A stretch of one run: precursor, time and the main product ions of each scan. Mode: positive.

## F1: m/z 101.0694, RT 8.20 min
strong, over 33%:
101.0704
medium, 8 to 33%:
83.0883
weak, up to 8%:
89.0038

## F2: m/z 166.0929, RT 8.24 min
strong, over 33%:
124.0867
weak, up to 8%:
149.1024, 138.1000, 126.1297, 126.1036, 125.0898, 124.0549, 109.0738, 84.0414

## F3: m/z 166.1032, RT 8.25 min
strong, over 33%:
124.0861
medium, 8 to 33%:
125.0942, 125.0682
weak, up to 8%:
148.9824, 148.0887, 147.0909, 84.0413, 82.0651

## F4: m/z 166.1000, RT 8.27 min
strong, over 33%:
166.0986, 124.0875
medium, 8 to 33%:
125.0917, 107.0618
weak, up to 8%:
150.0777, 149.0681, 148.0917, 126.0795, 84.0443, 81.0407

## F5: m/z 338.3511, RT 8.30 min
strong, over 33%:
336.1894, 276.8841, 254.1412, 215.0262, 186.1034, 142.1254, 128.1045, 122.0723, 97.1025, 97.0604

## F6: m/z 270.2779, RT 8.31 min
strong, over 33%:
270.2786
medium, 8 to 33%:
230.1432, 211.0489, 202.9977, 148.0874
weak, up to 8%:
229.1288, 213.0490, 148.0699, 139.0426, 119.0859

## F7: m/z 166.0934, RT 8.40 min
strong, over 33%:
124.0876
medium, 8 to 33%:
148.0885, 125.0802
weak, up to 8%:
150.0111, 149.0975, 120.0101, 107.0605, 105.0352, 84.0466, 81.0420

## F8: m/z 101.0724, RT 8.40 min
strong, over 33%:
101.0704
medium, 8 to 33%:
83.0849
weak, up to 8%:
98.0071

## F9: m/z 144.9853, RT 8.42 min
strong, over 33%:
121.9670
medium, 8 to 33%:
144.9826, 131.9619
weak, up to 8%:
129.0294, 128.0712, 123.9646, 121.9386, 119.9795, 104.0443, 103.0488

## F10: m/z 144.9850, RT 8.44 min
strong, over 33%:
144.9837, 121.9662
medium, 8 to 33%:
131.9585
weak, up to 8%:
124.0304, 123.9588, 122.9721, 119.9799, 103.0503, 94.9482, 85.0405

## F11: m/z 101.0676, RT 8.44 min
strong, over 33%:
101.0712
medium, 8 to 33%:
83.0860

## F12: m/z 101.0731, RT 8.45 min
strong, over 33%:
101.0712
medium, 8 to 33%:
83.0851
weak, up to 8%:
98.0089

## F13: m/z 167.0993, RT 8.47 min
strong, over 33%:
124.0873
medium, 8 to 33%:
167.1022, 125.0824, 81.0425
weak, up to 8%:
151.0208, 150.0652, 149.0133, 123.0961, 108.9963, 85.0407

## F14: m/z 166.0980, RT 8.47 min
strong, over 33%:
166.1001, 124.0878
weak, up to 8%:
150.0648, 149.0712, 148.0925, 125.0836, 123.0966, 107.0578, 83.0606, 82.0288

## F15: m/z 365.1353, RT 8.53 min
strong, over 33%:
365.1380
medium, 8 to 33%:
297.0532, 252.8787, 184.8849, 158.9638, 90.9753
weak, up to 8%:
304.8976, 226.9516, 143.0692, 113.0576

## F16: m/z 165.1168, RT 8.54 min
strong, over 33%:
165.1130, 124.0870
weak, up to 8%:
149.0719, 148.0845, 140.9614, 125.0718, 118.9578

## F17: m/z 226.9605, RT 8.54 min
strong, over 33%:
90.9768
medium, 8 to 33%:
200.9737, 181.1341, 158.9617, 157.0844, 135.0142
weak, up to 8%:
210.1506, 179.9767, 156.0673, 84.0410

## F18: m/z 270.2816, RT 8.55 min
strong, over 33%:
270.2802
medium, 8 to 33%:
230.1420
weak, up to 8%:
268.1571, 253.1384, 213.1159, 190.9827, 149.0649, 135.0018, 123.1183, 111.9710

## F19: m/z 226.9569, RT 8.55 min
strong, over 33%:
158.9639, 90.9761
medium, 8 to 33%:
158.9430
weak, up to 8%:
184.9859, 182.8936, 172.0800, 156.0617, 101.0697, 80.9400

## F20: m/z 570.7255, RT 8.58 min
strong, over 33%:
570.7252, 117.0921
medium, 8 to 33%:
568.5739, 568.4166, 567.8625, 482.8684, 429.3085, 233.1722, 233.0262, 184.8886

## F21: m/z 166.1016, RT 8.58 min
strong, over 33%:
166.0990, 124.0883
medium, 8 to 33%:
148.0898, 125.0859
weak, up to 8%:
151.0220, 149.0847, 125.0655, 124.0660, 108.9877, 96.0525

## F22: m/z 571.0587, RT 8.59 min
strong, over 33%:
571.0549
medium, 8 to 33%:
424.7287, 273.1872, 215.1439, 202.8989, 184.8907, 175.1383, 165.0912
weak, up to 8%:
569.0890, 568.3831

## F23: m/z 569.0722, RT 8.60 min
strong, over 33%:
566.5742, 563.9030, 311.3196, 283.2868, 282.2868, 226.9560, 218.9124, 215.1493, 184.8900, 117.0873

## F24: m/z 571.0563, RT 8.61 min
strong, over 33%:
571.0566
medium, 8 to 33%:
563.3888, 302.7132, 244.1673, 175.1372, 117.0931, 115.0741, 87.0426, 81.0307
weak, up to 8%:
273.1935

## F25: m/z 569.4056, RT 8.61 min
strong, over 33%:
567.3141, 352.8069, 244.1703, 233.0245, 226.9569, 175.1320, 81.0312
medium, 8 to 33%:
293.0590, 273.7024, 186.1298

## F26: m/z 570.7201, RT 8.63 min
strong, over 33%:
570.7216
medium, 8 to 33%:
175.1353
weak, up to 8%:
568.5850, 311.3210, 255.1205, 248.1765, 247.8367, 244.1691, 195.9716, 117.0911

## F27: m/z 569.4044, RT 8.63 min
strong, over 33%:
451.3121, 244.1686, 226.9569, 186.1259, 117.0931, 81.0302
medium, 8 to 33%:
566.5790, 273.1882, 175.1302, 99.0800

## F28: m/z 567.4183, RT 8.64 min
strong, over 33%:
565.5665, 564.3691, 310.3090, 300.3112, 291.2218, 282.2858, 233.1781, 215.1447, 184.8933, 117.0890

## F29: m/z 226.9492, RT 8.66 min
strong, over 33%:
158.9654, 90.9758
medium, 8 to 33%:
200.1149, 185.0980, 155.0977, 117.9805, 92.9788, 92.8842, 79.9885
weak, up to 8%:
159.9723

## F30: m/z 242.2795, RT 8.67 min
strong, over 33%:
232.9009, 213.1179, 198.0984, 195.9711, 179.9762, 173.9888, 172.9659, 90.9815

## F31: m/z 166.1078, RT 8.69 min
strong, over 33%:
124.0871
medium, 8 to 33%:
84.0449
weak, up to 8%:
151.0166, 148.0876, 126.0697, 125.0764, 121.0137, 107.9658, 85.0388, 83.0645

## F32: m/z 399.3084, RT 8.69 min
strong, over 33%:
399.3085
medium, 8 to 33%:
377.9897, 352.8092, 329.1438, 302.8204, 284.8167, 256.1229, 195.0928, 184.8897, 104.0096

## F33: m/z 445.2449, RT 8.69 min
strong, over 33%:
445.2404, 443.3345
medium, 8 to 33%:
399.2367, 263.9615, 195.9705, 191.1735, 184.8858, 168.0374, 162.9057, 80.9475

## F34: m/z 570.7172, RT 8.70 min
strong, over 33%:
570.7213
medium, 8 to 33%:
568.5688, 527.3634, 346.7916, 302.2102, 247.8282, 234.0220, 186.1255
weak, up to 8%:
568.3656, 561.3574

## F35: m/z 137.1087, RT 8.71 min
strong, over 33%:
137.1076
weak, up to 8%:
121.0314, 116.9702, 109.0790

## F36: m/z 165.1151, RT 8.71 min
strong, over 33%:
124.0870
medium, 8 to 33%:
165.1120, 148.0852, 107.0615
weak, up to 8%:
151.0147, 149.0906, 136.0861, 125.0813, 123.0910, 96.0459

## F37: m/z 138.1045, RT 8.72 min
strong, over 33%:
121.0787, 97.0711

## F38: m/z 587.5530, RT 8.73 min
strong, over 33%:
587.5548
medium, 8 to 33%:
586.0337, 558.0056, 519.2717, 452.7552, 352.7972, 346.7885, 302.1131, 285.7902, 81.0312

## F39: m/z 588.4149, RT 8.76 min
strong, over 33%:
184.8870, 175.1277, 117.0894, 81.0300
medium, 8 to 33%:
558.0079, 447.3162, 368.9576, 337.1056, 157.1226, 87.0452

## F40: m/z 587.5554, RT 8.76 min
strong, over 33%:
587.5487
medium, 8 to 33%:
586.0485, 215.1508, 186.1272, 81.0311
weak, up to 8%:
346.7937, 302.2074, 247.8426, 184.8900, 117.0898

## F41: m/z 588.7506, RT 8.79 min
strong, over 33%:
447.2941, 350.8249, 302.2061, 273.1887, 267.1849, 247.8276, 215.1434, 186.1259, 117.0908, 81.0301

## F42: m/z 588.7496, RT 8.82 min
strong, over 33%:
305.8742, 273.1855, 228.8162, 215.1439, 186.1245, 175.1334, 117.0900, 81.0292
medium, 8 to 33%:
267.1770, 233.1728

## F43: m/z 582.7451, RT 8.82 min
strong, over 33%:
563.3687, 559.3708, 347.1242, 233.1765, 186.1265, 184.8929, 175.1335, 117.0884, 115.0763, 87.0437

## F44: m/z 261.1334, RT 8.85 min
strong, over 33%:
244.1543, 221.1513, 217.0821, 203.1147, 191.8974, 126.0250, 119.0940, 90.9756
medium, 8 to 33%:
82.9441, 80.9472

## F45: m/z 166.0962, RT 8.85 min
strong, over 33%:
166.0984, 124.0869
medium, 8 to 33%:
148.0858, 125.0759
weak, up to 8%:
151.0097, 108.0644, 107.0118, 84.0426, 83.0614, 81.0426

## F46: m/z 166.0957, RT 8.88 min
strong, over 33%:
166.0977, 124.0868
medium, 8 to 33%:
148.0832
weak, up to 8%:
147.0973, 125.0860, 125.0698, 124.0446, 118.1425, 107.0593, 84.0435

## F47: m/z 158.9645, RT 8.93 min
strong, over 33%:
90.9756
weak, up to 8%:
135.9688, 133.9751, 123.1226, 116.0651

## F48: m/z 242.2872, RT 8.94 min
strong, over 33%:
242.2860
medium, 8 to 33%:
107.9664
weak, up to 8%:
227.0672, 198.9908, 173.9915, 170.0429, 144.0411, 113.0587, 106.9493, 94.0701

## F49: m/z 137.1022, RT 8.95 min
strong, over 33%:
123.0643, 120.0597, 95.0564

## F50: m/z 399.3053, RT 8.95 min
strong, over 33%:
399.3075
medium, 8 to 33%:
284.8146, 90.9772
weak, up to 8%:
397.3374, 396.3764, 352.6791, 325.1628, 269.1366, 255.1229, 186.8995

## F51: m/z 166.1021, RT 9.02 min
strong, over 33%:
124.0869
medium, 8 to 33%:
125.0739
weak, up to 8%:
148.0827, 126.0645, 107.0570, 84.0427, 83.0610, 81.0394

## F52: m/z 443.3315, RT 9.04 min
strong, over 33%:
443.3346
medium, 8 to 33%:
441.3185, 190.0192, 170.0347, 168.0419, 147.0114, 123.0767
weak, up to 8%:
399.2234, 185.1898, 152.9722

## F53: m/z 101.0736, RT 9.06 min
strong, over 33%:
101.0716
weak, up to 8%:
83.0843

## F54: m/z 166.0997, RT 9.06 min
strong, over 33%:
166.0975, 124.0872
weak, up to 8%:
150.1363, 150.0654, 148.0864, 146.9095, 125.0794, 94.0275, 84.0420, 83.0600

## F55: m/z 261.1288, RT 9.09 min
strong, over 33%:
261.1298
medium, 8 to 33%:
126.0285, 90.9776
weak, up to 8%:
217.1139, 203.0903, 179.1111, 172.9898, 152.1111, 126.0009, 109.0683

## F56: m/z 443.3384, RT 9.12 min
strong, over 33%:
443.3344
medium, 8 to 33%:
90.9781
weak, up to 8%:
441.2945, 408.8831, 399.2340, 195.0978, 177.1447, 158.9647, 152.9643, 87.9758

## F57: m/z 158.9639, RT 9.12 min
strong, over 33%:
90.9759
medium, 8 to 33%:
91.9787
weak, up to 8%:
130.0996, 117.9604, 115.0542

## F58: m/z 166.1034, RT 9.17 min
strong, over 33%:
124.0863
weak, up to 8%:
149.0685, 148.0866, 125.0908, 125.0720, 109.0774, 107.0677, 84.0433, 83.0598, 81.0413

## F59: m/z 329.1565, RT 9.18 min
strong, over 33%:
329.1555
medium, 8 to 33%:
327.1689, 284.8189, 261.1107, 207.1261, 175.0116, 165.1137, 158.9634, 148.0052, 90.9752

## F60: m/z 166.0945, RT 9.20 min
strong, over 33%:
166.0982, 124.0869
weak, up to 8%:
150.0742, 149.0831, 148.0886, 126.0708, 125.0833, 85.0459, 84.0436, 83.0596

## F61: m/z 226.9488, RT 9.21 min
strong, over 33%:
158.9651, 90.9757
weak, up to 8%:
226.9496, 199.9887, 184.9868, 172.0473, 140.9791, 130.0738, 122.0856, 92.9826

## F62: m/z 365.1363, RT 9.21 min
strong, over 33%:
365.1344, 226.9498
medium, 8 to 33%:
363.2152, 210.0987, 184.8940, 169.9176, 158.9654, 119.9588, 90.9770
weak, up to 8%:
203.1420

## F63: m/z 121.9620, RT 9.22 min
strong, over 33%:
121.9641
medium, 8 to 33%:
82.0641

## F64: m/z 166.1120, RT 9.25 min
strong, over 33%:
124.0864
medium, 8 to 33%:
149.0816, 148.0868, 125.0850
weak, up to 8%:
150.0653, 126.0622, 107.0576, 85.0406, 84.0421, 83.0552

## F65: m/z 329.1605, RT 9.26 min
strong, over 33%:
329.1574, 90.9759
medium, 8 to 33%:
255.1169, 207.1282, 158.9650, 124.0830, 91.9802
weak, up to 8%:
327.2448, 327.1581, 208.1264

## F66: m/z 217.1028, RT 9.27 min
strong, over 33%:
217.1062
medium, 8 to 33%:
90.9755, 80.9464
weak, up to 8%:
215.0791, 177.0791, 176.0973, 175.0819, 160.0890, 101.0592, 82.9376

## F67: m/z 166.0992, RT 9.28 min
strong, over 33%:
166.0992, 124.0866
medium, 8 to 33%:
148.0885
weak, up to 8%:
125.0871, 125.0720, 123.0884, 84.0411, 83.0595

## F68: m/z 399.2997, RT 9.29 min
strong, over 33%:
397.2910, 397.1880, 329.1713, 284.8107, 263.9550, 261.0300, 226.9510, 184.8905, 173.9952, 82.9446

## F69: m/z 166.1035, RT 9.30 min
strong, over 33%:
124.0869
weak, up to 8%:
148.0911, 126.0452, 125.0770, 107.0617

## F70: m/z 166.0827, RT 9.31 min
strong, over 33%:
124.0869
medium, 8 to 33%:
148.0847, 84.0434
weak, up to 8%:
149.0834, 147.9346, 126.0620, 125.0921, 107.0638, 83.0583, 81.0425

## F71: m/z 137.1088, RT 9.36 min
strong, over 33%:
137.1076
medium, 8 to 33%:
119.0605, 110.0816, 109.0718
weak, up to 8%:
98.0575, 94.0670

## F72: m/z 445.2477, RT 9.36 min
strong, over 33%:
443.3354
medium, 8 to 33%:
399.2380, 331.9462
weak, up to 8%:
330.8553, 317.0048, 277.0418, 237.0060, 236.9672, 140.9753, 137.0571

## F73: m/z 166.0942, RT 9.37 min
strong, over 33%:
124.0868
medium, 8 to 33%:
148.0894, 125.0732
weak, up to 8%:
150.0648, 138.1208, 109.0390, 107.0579, 85.0421, 83.0615

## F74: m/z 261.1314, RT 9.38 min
strong, over 33%:
261.1296, 126.0301
medium, 8 to 33%:
90.9754
weak, up to 8%:
259.1116, 176.1217, 152.1096, 150.0610, 135.0499, 135.0037, 107.9632

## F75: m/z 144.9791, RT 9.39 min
strong, over 33%:
121.9659
medium, 8 to 33%:
144.9818, 131.9625
weak, up to 8%:
123.9640, 104.0452, 85.0361

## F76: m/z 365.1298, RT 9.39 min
strong, over 33%:
365.1346, 226.9520, 158.9665, 90.9763
medium, 8 to 33%:
363.2127, 229.0568, 227.9558, 195.1187, 184.8893, 80.9461

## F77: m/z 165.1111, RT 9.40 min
strong, over 33%:
165.1102, 124.0867
medium, 8 to 33%:
148.0871, 125.0714, 107.0585
weak, up to 8%:
149.0972, 123.0954, 122.0859, 108.0602, 83.0608

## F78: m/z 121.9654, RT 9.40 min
strong, over 33%:
121.9646
medium, 8 to 33%:
115.0480, 103.9531, 83.0617, 82.0638

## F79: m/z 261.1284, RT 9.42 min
strong, over 33%:
261.1319
medium, 8 to 33%:
244.1211, 158.9635, 133.1057, 126.0240, 90.9756
weak, up to 8%:
243.0916, 204.0664, 183.1122, 161.0241

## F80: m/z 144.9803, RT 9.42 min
strong, over 33%:
121.9657
medium, 8 to 33%:
144.9814, 131.9637
weak, up to 8%:
85.0372

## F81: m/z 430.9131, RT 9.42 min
strong, over 33%:
429.2829, 226.9528, 90.9766
medium, 8 to 33%:
428.3101, 397.9136, 233.0230, 190.0218, 158.9628, 107.9726, 80.9455

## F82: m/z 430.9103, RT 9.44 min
strong, over 33%:
429.2900, 226.9508
medium, 8 to 33%:
428.3074, 364.9733, 293.1801, 285.8483, 184.8915, 181.1232, 158.9622, 90.9781

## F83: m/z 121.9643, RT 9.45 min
strong, over 33%:
121.9656
medium, 8 to 33%:
103.9531

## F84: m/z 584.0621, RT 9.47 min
strong, over 33%:
584.0580, 582.3694, 368.9541, 226.9528
medium, 8 to 33%:
582.4677, 581.4857, 331.9463, 235.9634, 195.9665, 177.1199

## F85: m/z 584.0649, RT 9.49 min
strong, over 33%:
584.0704, 582.3755, 399.9261, 195.9731
medium, 8 to 33%:
581.2847, 494.9001, 331.9488, 310.9371, 282.9452, 213.9792

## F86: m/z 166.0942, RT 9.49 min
strong, over 33%:
166.0980, 124.0871
weak, up to 8%:
148.0880, 147.0935, 138.0919, 125.0800, 124.1113, 123.0846, 107.0616, 84.0434

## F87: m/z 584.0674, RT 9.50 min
strong, over 33%:
582.3672, 399.9376, 331.9445
medium, 8 to 33%:
494.8926, 263.9575, 235.9673, 226.9520, 215.1505, 213.9776, 157.1167

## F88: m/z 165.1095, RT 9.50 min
strong, over 33%:
124.0870
medium, 8 to 33%:
165.1132, 148.0888, 125.0852
weak, up to 8%:
149.0856, 147.0906, 123.0877, 84.0422, 83.0576

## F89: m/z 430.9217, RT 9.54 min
strong, over 33%:
429.3190, 429.2739, 226.9512, 158.9646, 90.9771
medium, 8 to 33%:
428.3275, 347.1344, 294.0658, 226.9866, 195.9719

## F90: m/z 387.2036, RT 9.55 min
strong, over 33%:
387.1990
medium, 8 to 33%:
385.3022, 385.2594, 385.1809, 218.9101, 191.0148, 184.8907, 168.0396, 80.9459
weak, up to 8%:
341.1880

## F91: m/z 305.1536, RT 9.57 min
strong, over 33%:
285.0390, 264.0654, 244.0363, 191.0246, 190.0227, 170.0344, 169.0343, 168.0386, 151.0120, 90.0834

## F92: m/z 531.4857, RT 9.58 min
strong, over 33%:
531.4832, 226.9517
medium, 8 to 33%:
529.4205, 300.9434, 158.9644, 90.9778, 87.9757
weak, up to 8%:
437.9514, 362.9285, 168.0438

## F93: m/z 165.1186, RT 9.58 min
strong, over 33%:
124.0865
medium, 8 to 33%:
148.0869, 125.0824, 107.0599
weak, up to 8%:
151.0136, 149.0930, 136.0863, 123.0777, 104.9974, 84.0405

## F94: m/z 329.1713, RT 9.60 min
strong, over 33%:
327.1710, 160.9681, 158.9639, 105.0049, 90.9736
medium, 8 to 33%:
230.1460, 154.0214, 149.0624, 135.0046, 87.9720

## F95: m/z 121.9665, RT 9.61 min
strong, over 33%:
121.9642
medium, 8 to 33%:
107.0720, 104.0401, 91.0548

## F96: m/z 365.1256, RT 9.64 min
strong, over 33%:
226.9516, 158.9646, 90.9761
medium, 8 to 33%:
298.9758, 191.0234, 184.8881
weak, up to 8%:
303.8218, 298.0382, 253.9362, 193.0702

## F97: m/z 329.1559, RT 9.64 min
strong, over 33%:
329.1587
medium, 8 to 33%:
283.1478, 207.1232, 158.9619, 90.9769
weak, up to 8%:
251.1348, 239.0936, 181.0882, 165.1096, 124.0891

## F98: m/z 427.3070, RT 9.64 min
strong, over 33%:
427.3032
medium, 8 to 33%:
425.2852, 425.2462, 425.2076, 233.0234, 226.9506, 190.0193, 158.9658, 101.0642, 90.9752

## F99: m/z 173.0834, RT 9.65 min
strong, over 33%:
130.0628
medium, 8 to 33%:
133.0785, 130.0239

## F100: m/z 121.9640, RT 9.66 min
strong, over 33%:
121.9651
weak, up to 8%:
107.0702

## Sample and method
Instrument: impact
Sample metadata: run type: blank; method: C18 reverse phase, ESI positive, Maxis Impact HD
Data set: Malawi Legume Study
